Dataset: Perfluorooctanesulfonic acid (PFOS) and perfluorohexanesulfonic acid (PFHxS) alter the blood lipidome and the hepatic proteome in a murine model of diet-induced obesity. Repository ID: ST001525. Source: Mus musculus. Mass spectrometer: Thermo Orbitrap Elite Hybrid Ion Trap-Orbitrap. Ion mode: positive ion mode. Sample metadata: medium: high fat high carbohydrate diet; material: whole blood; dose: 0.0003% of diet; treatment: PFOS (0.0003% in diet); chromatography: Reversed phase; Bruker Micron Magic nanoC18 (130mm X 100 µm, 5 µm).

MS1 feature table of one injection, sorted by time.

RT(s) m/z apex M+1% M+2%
619 452.870 3.4e3 - -
619 454.867 2.6e3 - -
619 456.864 1.0e3 - -
619 436.879 8.8e2 - -
619 431.892 8.1e2 - -
627 878.775 8.6e2 - -
627 588.855 8.1e2 - -
628 696.846 2.9e3 - -
628 872.758 8.0e2 - -
630 645.849 2.7e3 - -
630 481.834 1.4e3 - -
630 566.812 1.3e3 - -
630 866.802 1.1e3 - -
630 424.897 8.5e2 - -
633 743.193 1.2e3 - -
634 432.885 6.6e3 - -
634 365.105 3.5e3 - -
634 452.870 3.3e3 - -
634 450.873 2.1e3 - -
634 456.864 1.2e3 - -
634 1008.793 8.4e2 - -
636 469.329 1.0e3 - -
644 851.251 1.5e3 - -
644 1039.269 1.3e3 - -
649 651.866 2.5e3 - -
649 600.869 1.6e3 - -
649 617.809 9.6e2 - -
649 424.897 8.1e2 - -
651 1037.270 2.1e3 - -
651 730.826 1.5e3 - -
651 1074.307 1.3e3 - -
659 753.784 8.5e2 - -
662 781.824 2.2e3 - -
672 702.787 8.2e2 - -
675 374.102 1.3e3 - -
684 442.301 9.3e2 - -
684 784.823 8.0e2 - -
689 1073.308 2.0e3 83 -
689 850.251 1.8e3 - -
701 1037.270 2.8e3 - -
701 1072.307 2.2e3 - -
701 817.212 1.0e3 - -
708 1002.777 8.7e2 - -
733 430.888 6.8e3 10 79
733 434.882 2.1e3 - -
733 454.867 1.9e3 - -
733 452.870 1.8e3 - -
733 450.873 1.2e3 - -
733 653.143 8.6e2 - -
737 537.858 1.5e3 - -
737 1038.270 9.1e2 - -
778 447.346 8.0e2 - -
781 350.987 8.9e2 - -
785 733.827 8.3e2 - -
790 363.070 1.8e3 - -
793 425.215 8.4e2 - -
803 736.843 2.0e3 - -
816 432.885 6.8e3 10 -
816 452.870 3.7e3 - -
816 454.867 2.7e3 - -
816 450.873 1.8e3 - -
816 456.864 1.2e3 - -
817 374.102 1.2e3 - -
828 450.873 1.7e3 - -
828 436.880 9.2e2 - -
829 703.808 8.0e2 - -
832 724.830 9.1e2 - -
835 872.818 1.4e3 - -
839 358.071 1.0e3 - -
839 821.821 9.2e2 - -
846 430.888 1.1e4 10 83
846 428.891 4.9e3 - -
846 434.882 4.0e3 - -
846 452.870 3.3e3 - -
846 371.316 2.7e3 25 -
846 454.867 2.4e3 - -
846 450.873 1.7e3 - -
846 456.864 1.1e3 - -
848 393.297 6.6e3 25 -
848 392.288 1.4e3 - -
850 436.879 9.0e2 - -
870 655.122 8.9e2 - -
872 369.129 1.2e3 - -
875 450.873 1.2e3 - -
892 430.888 7.1e3 11 86
892 428.891 3.1e3 - -
892 454.867 1.7e3 - -
892 452.870 1.6e3 - -
893 374.102 9.1e2 - -
893 1008.793 8.2e2 - -
898 815.214 9.8e3 62 -
898 742.196 1.9e3 - -
911 407.096 1.3e3 - -
916 358.071 1.1e3 - -
917 356.073 4.1e3 - -
917 760.822 8.7e2 - -
920 374.102 1.1e3 - -
921 430.888 8.2e3 13 -
921 428.891 3.9e3 - -
921 452.870 2.0e3 - -
921 436.879 8.3e2 - -
929 815.214 4.9e3 69 41
929 594.852 1.0e3 - -
941 597.152 8.4e2 - -
943 430.888 9.3e3 - -
943 432.885 8.0e3 9 41
943 428.891 5.0e3 - -
943 452.870 2.9e3 - -
943 454.867 2.5e3 - -
943 450.873 1.6e3 - -
943 456.864 1.2e3 - -
943 436.879 8.9e2 - -
945 469.329 1.0e3 - -
945 442.301 9.1e2 - -
957 968.796 8.1e2 - -
965 430.888 1.3e4 8 -
965 452.870 2.8e3 - -
967 395.080 9.9e2 - -
968 974.813 8.0e2 - -
997 685.846 1.0e3 - -
1000 430.888 1.3e4 10 71
1000 428.891 5.9e3 - -
1000 452.870 3.8e3 - -
1000 434.882 3.6e3 - -
1000 454.867 3.4e3 - -
1000 450.873 1.5e3 - -
1000 456.864 1.3e3 - -
1000 469.329 9.9e2 - -
1007 451.122 1.5e3 - -
1007 350.187 8.8e2 - -
1008 358.071 9.7e2 - -
1020 374.102 9.4e2 - -
1020 453.880 9.4e2 - -
1023 452.870 3.2e3 - -
1023 454.867 2.6e3 - -
1023 450.873 1.4e3 - -
1023 456.864 1.3e3 - -
1024 481.834 8.7e2 - -
1030 464.894 1.3e3 - -
1034 430.888 1.0e4 - -
1034 432.885 8.2e3 - -
1034 428.891 5.6e3 - -
1034 434.882 3.6e3 - -
1034 389.178 3.5e3 16 -
1034 452.871 2.6e3 - -
1035 367.196 1.0e3 - -
1049 385.292 1.1e3 - -
1050 350.187 2.1e3 - -
1055 452.870 3.0e3 - -
1055 454.867 2.1e3 - -
1055 436.879 1.4e3 - -
1065 452.870 4.7e3 - -
1065 454.867 4.0e3 - -
1065 450.873 2.2e3 - -
1065 456.864 1.7e3 - -
1066 430.888 1.3e4 - -
1066 432.885 1.0e4 10 41
1066 428.891 6.5e3 - -
1066 520.848 8.7e2 - -
1070 534.864 1.1e3 - -
1070 574.856 9.1e2 - -
1071 363.163 2.7e3 - -
1071 358.207 1.1e3 - -
1071 535.143 8.6e2 - -
1074 356.073 4.1e3 - -
1081 495.148 8.3e2 - -
1088 815.214 7.8e3 69 -
1088 743.192 1.4e3 - -
1093 389.112 9.3e2 - -
1095 379.916 1.3e3 - -
1099 430.888 1.0e4 11 94
1099 428.891 5.2e3 - -
1099 434.882 4.2e3 - -
1099 452.870 4.1e3 - -
1099 454.867 3.4e3 - -
1099 450.873 1.8e3 - -
1099 456.864 1.4e3 - -
1100 669.173 2.6e3 - -
1101 411.222 3.2e3 25 -
1103 433.204 9.0e3 17 -
1103 428.249 1.7e3 - -
1115 371.228 1.1e4 15 -
1115 388.254 1.0e4 18 -
1116 401.215 1.1e3 - -
1129 681.228 8.9e2 - -
1135 407.189 2.1e3 - -
1138 402.233 1.7e3 - -
1138 579.169 1.3e3 - -
1140 433.089 8.6e2 - -
1141 433.204 1.6e3 - -
1142 411.222 9.0e2 - -
1144 430.914 3.7e3 - -
1144 515.891 2.6e3 - -
1148 509.874 1.4e3 - -
1153 464.150 8.6e2 - -
1155 430.888 1.2e4 - -
1155 432.885 9.4e3 - -
1155 428.891 5.3e3 - -
1155 454.867 3.9e3 - -
1155 452.870 3.5e3 - -
1155 434.882 3.5e3 - -
1155 450.873 2.2e3 - -
1155 436.880 9.1e2 - -
1156 374.102 1.3e3 - -
1160 472.275 6.9e3 24 -
1161 455.249 8.5e3 27 -
1161 481.834 8.0e2 - -
1163 454.867 2.2e3 - -
1164 452.870 3.1e3 - -
1164 376.899 1.5e3 - -
1164 397.183 1.1e3 - -
1164 492.301 8.6e2 - -
1168 399.199 5.5e3 18 -
1169 377.145 2.6e3 18 -
1169 357.188 1.1e3 - -
1172 399.127 1.3e3 - -
1174 498.115 8.9e2 - -
1180 431.092 2.5e3 - -
1180 456.864 1.5e3 - -
1182 432.885 1.3e4 9 40
1182 428.891 7.4e3 - -
1182 452.870 4.6e3 - -
1182 454.867 3.4e3 - -
1182 450.873 1.8e3 - -
1182 436.880 1.3e3 - -
1186 623.195 1.6e3 - -
1190 601.214 1.1e3 - -
1191 451.215 1.8e3 - -
1191 446.260 1.5e3 - -
1191 596.258 1.2e3 40 -
1193 429.233 8.6e2 - -
1194 622.364 1.0e3 - -
1197 473.236 1.8e3 30 -
1199 477.231 3.4e3 28 -
1199 455.249 1.5e3 - -
1199 472.275 1.2e3 - -
1199 583.201 1.0e3 - -
1199 359.052 8.6e2 - -
1200 556.263 9.6e2 - -
1203 613.852 1.1e3 - -
1203 565.872 1.0e3 - -
1204 480.895 1.7e3 - -
1204 616.869 1.5e3 - -
1204 752.844 1.2e3 - -
1204 667.866 1.1e3 - -
1207 581.873 2.8e3 - -
1207 531.892 2.2e3 - -
1207 733.848 1.5e3 - -
1207 711.866 9.7e2 - -
1207 689.834 8.9e2 - -
1207 626.853 8.4e2 - -
1209 632.870 2.1e3 - -
1209 496.895 2.0e3 - -
1209 768.845 1.0e3 - -
1209 717.848 1.0e3 - -
1209 666.850 9.5e2 - -
1210 536.328 8.5e2 - -
1217 450.873 1.9e3 - -
1217 525.875 1.2e3 - -
1219 389.251 8.4e2 - -
1221 374.102 1.1e3 - -
1221 661.850 1.0e3 - -
1221 571.864 9.8e2 - -
1224 816.215 8.2e2 - -
1227 610.853 9.5e2 - -
1227 443.225 8.8e2 - -
1231 428.891 7.4e3 12 -
1231 434.882 5.6e3 - -
1231 452.870 4.6e3 - -
1231 454.867 3.8e3 - -
1231 456.864 1.4e3 - -
1231 671.346 9.0e2 - -
1233 666.391 1.0e3 - -
1235 381.225 2.3e3 28 -
1235 394.083 1.2e3 - -
1238 640.285 1.7e3 37 -
1238 645.240 1.6e3 - -
1238 662.266 1.1e3 - -
1240 490.286 2.0e3 - -
1240 667.222 1.7e3 43 -
1240 495.241 1.6e3 - -
1240 473.259 1.2e3 - -
1241 381.022 3.3e3 18 -
1241 405.210 8.6e2 - -
1246 499.275 2.7e3 36 -
1247 516.301 2.7e3 20 -
1247 600.290 1.6e3 - -
1247 522.260 1.1e3 - -
1249 450.114 8.4e2 - -
1250 580.354 9.4e2 - -
1250 581.257 8.1e2 - -
1253 403.004 1.1e3 - -
1255 746.827 8.9e2 - -
1255 690.159 8.2e2 - -
1260 541.262 8.2e2 - -
1261 710.417 8.2e2 - -
1272 597.152 9.8e2 - -
1273 424.897 8.0e2 - -
1281 651.866 1.5e3 - -
1281 706.293 1.4e3 - -
1281 787.841 1.4e3 - -
1281 689.266 1.4e3 39 -
1282 684.311 2.6e3 35 -
1282 534.312 2.1e3 - -
1282 560.871 1.9e3 - -
1282 711.248 1.9e3 38 -
1282 428.205 1.1e3 - -
1282 667.284 9.9e2 - -
1284 539.267 1.6e3 - -
1284 517.285 1.4e3 - -
1284 469.105 9.1e2 - -
1284 701.337 8.0e2 - -
1286 430.888 1.2e4 - -
1286 452.870 4.4e3 - -
1286 434.882 3.9e3 - -
1286 454.867 3.3e3 - -
1286 450.873 2.0e3 - -
1286 456.864 1.8e3 - -
1286 436.880 1.2e3 - -
1286 433.889 9.7e2 - -
1290 565.283 6.3e3 36 -
1290 543.301 6.2e3 27 -
1290 560.328 5.7e3 31 -
1290 627.289 9.0e2 - -
1290 624.380 8.8e2 - -
1290 671.253 8.6e2 - -
1291 453.343 2.3e3 - -
1291 644.316 2.1e3 - -
1291 625.283 1.4e3 - -
1291 477.230 1.3e3 - -
1291 475.325 9.9e2 - -
1291 455.249 8.0e2 - -
1297 522.135 5.3e3 - -
1297 608.210 9.2e2 - -
1298 515.891 2.2e3 - -
1298 392.288 1.6e3 - -
1300 463.146 1.1e4 9 18
1300 449.114 3.6e3 - -
1300 557.095 9.2e2 - -
1301 369.188 1.1e3 - -
1303 447.123 5.7e3 - -
1303 358.070 9.8e2 - -
1303 431.891 9.6e2 - -
1303 466.140 8.7e2 - -
1306 381.225 4.5e3 20 -
1306 654.124 1.2e3 - -
1306 471.096 8.5e2 - -
1308 534.864 1.3e3 - -
1308 588.872 1.2e3 - -
1309 652.145 2.0e3 53 -
1309 548.879 8.3e2 - -
1312 607.210 1.7e3 - -
1312 670.174 1.3e3 - -
1312 743.193 1.1e3 - -
1312 401.984 9.0e2 - -
1312 655.122 8.5e2 - -
1314 741.195 3.1e3 - -
1317 443.141 1.4e3 - -
1317 476.199 1.2e3 - -
1320 578.338 2.8e3 - -
1320 745.363 8.3e2 - -
1321 728.337 2.1e3 29 -
1321 583.293 1.8e3 - -
1321 360.176 1.5e3 - -
1321 755.274 1.2e3 - -
1321 750.319 1.1e3 - -
1321 427.230 1.0e3 - -
1321 733.292 9.3e2 - -
1321 561.312 9.0e2 - -
1324 499.275 3.2e3 24 -
1324 565.283 3.1e3 - -
1324 391.225 1.4e3 35 -
1324 405.210 1.4e3 - -
1324 433.047 8.6e2 - -
1324 590.945 8.1e2 - -
1326 355.085 4.8e3 19 -
1326 521.256 4.5e3 21 -
1326 543.301 3.1e3 32 -
1326 455.248 2.1e3 - -
1326 533.191 1.8e3 - -
1326 580.123 1.3e3 - -
1326 669.310 1.2e3 - -
1326 485.044 9.5e2 - -
1326 385.153 8.3e2 - -
1326 798.469 8.1e2 - -
1327 604.354 9.1e3 31 8
1327 587.327 8.3e3 - -
1327 441.298 3.9e3 28 -
1327 381.022 3.5e3 17 -
1327 431.092 3.2e3 - -
1327 523.132 2.1e3 - -
1327 477.230 1.8e3 - -
1327 454.970 1.3e3 - -
1327 361.032 1.1e3 - -
1327 403.004 1.0e3 - -
1327 448.099 9.4e2 - -
1329 393.297 1.3e4 22 -
1329 579.106 8.0e3 44 -
1329 469.329 1.9e3 - -
1329 417.209 1.3e3 - -
